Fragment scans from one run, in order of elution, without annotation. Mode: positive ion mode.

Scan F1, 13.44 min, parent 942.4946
Mass | height
--- | ---
942.4841 | 14
940.4856 | 9
863.6130 | 11
848.0854 | 9
845.6242 | 9
844.6138 | 26
700.5626 | 9
658.2306 | 23
657.2338 | 73
569.2217 | 10
528.1890 | 10
520.5025 | 49
367.1425 | 18
366.1396 | 100
292.1108 | 15
274.1016 | 12
204.0875 | 38
186.0812 | 13

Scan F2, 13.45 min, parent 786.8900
Mass | height
--- | ---
777.8805 | 5
641.3417 | 3
632.3365 | 6
606.5529 | 12
605.5480 | 70
604.5392 | 5
603.5349 | 13
520.5138 | 6
502.4973 | 6
420.0576 | 16
366.1351 | 14
339.2867 | 6
337.2774 | 3
265.2691 | 5
264.2651 | 5
204.0869 | 4
185.0747 | 6
184.0726 | 100

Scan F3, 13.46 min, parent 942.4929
Mass | height
--- | ---
844.6202 | 20
823.0522 | 12
800.8707 | 12
779.4424 | 13
658.2237 | 19
657.2280 | 55
627.5420 | 14
569.2223 | 24
539.5209 | 11
520.5013 | 36
495.1505 | 13
367.1363 | 16
366.1368 | 100
359.1669 | 20
292.1042 | 26
274.0902 | 31
264.2678 | 15
204.0858 | 20

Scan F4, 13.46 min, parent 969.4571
Mass | height
--- | ---
960.4785 | 8
955.7271 | 17
954.7175 | 42
844.6039 | 11
824.8983 | 8
823.8967 | 10
712.1487 | 10
711.1585 | 9
648.6219 | 27
631.6158 | 28
630.6182 | 100
612.6166 | 10
605.5465 | 8
538.5132 | 9
521.5084 | 7
520.4977 | 8
366.1372 | 15
184.0727 | 8

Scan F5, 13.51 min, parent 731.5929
Mass | height
--- | ---
731.5827 | 10
729.9523 | 7
729.5762 | 7
719.7690 | 6
649.3311 | 6
617.7028 | 6
592.5889 | 6
591.5604 | 7
590.5662 | 10
589.5555 | 23
587.5395 | 7
524.2642 | 6
392.2903 | 18
340.2912 | 23
339.2898 | 56
338.2721 | 6
337.2732 | 26
184.0725 | 100

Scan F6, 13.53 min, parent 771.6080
Mass | height
--- | ---
771.6044 | 15
769.5901 | 6
768.5886 | 4
713.0952 | 3
683.4275 | 4
680.2719 | 3
669.3559 | 4
664.3710 | 5
628.5307 | 4
627.5312 | 4
618.0886 | 4
607.7034 | 4
366.1405 | 7
185.0763 | 4
184.0737 | 100
169.0913 | 3
139.0590 | 3
86.0935 | 7

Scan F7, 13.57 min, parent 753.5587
Mass | height
--- | ---
753.5592 | 13
751.6134 | 9
725.6293 | 9
653.9458 | 10
653.4612 | 10
633.3401 | 8
613.5499 | 11
612.5404 | 14
392.2894 | 16
389.3044 | 20
369.1946 | 9
363.2851 | 11
361.2728 | 100
213.1562 | 11
185.1657 | 27
168.0647 | 10
136.0744 | 8
86.1014 | 9

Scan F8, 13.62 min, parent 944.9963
Mass | height
--- | ---
945.0021 | 100
926.6002 | 20
922.0111 | 20
916.0165 | 21
834.9979 | 18
760.7222 | 17
750.3295 | 19
744.4036 | 24
742.6662 | 16
660.8011 | 16
655.2507 | 19
628.6001 | 18
616.1938 | 17
604.6275 | 18
545.5500 | 21
366.1340 | 40
361.1762 | 30
293.1158 | 21

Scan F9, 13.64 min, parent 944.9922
Mass | height
--- | ---
944.9924 | 100
863.8115 | 38
780.4337 | 30
704.2227 | 50
702.2758 | 41
674.8549 | 29
657.2346 | 33
532.4149 | 31
491.5031 | 31
473.3480 | 31
420.8091 | 29
404.4286 | 32
293.1016 | 31
292.1015 | 36
256.0065 | 30
240.1007 | 32
215.1478 | 39
186.9757 | 33

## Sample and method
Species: Homo sapiens
Acquired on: maXis
Method: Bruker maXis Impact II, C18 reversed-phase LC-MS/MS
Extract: ethyl acetate and methanol
Clinical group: cystic fibrosis
Material: sputum
Project: Longitudinal CF Sputum Samples
MassIVE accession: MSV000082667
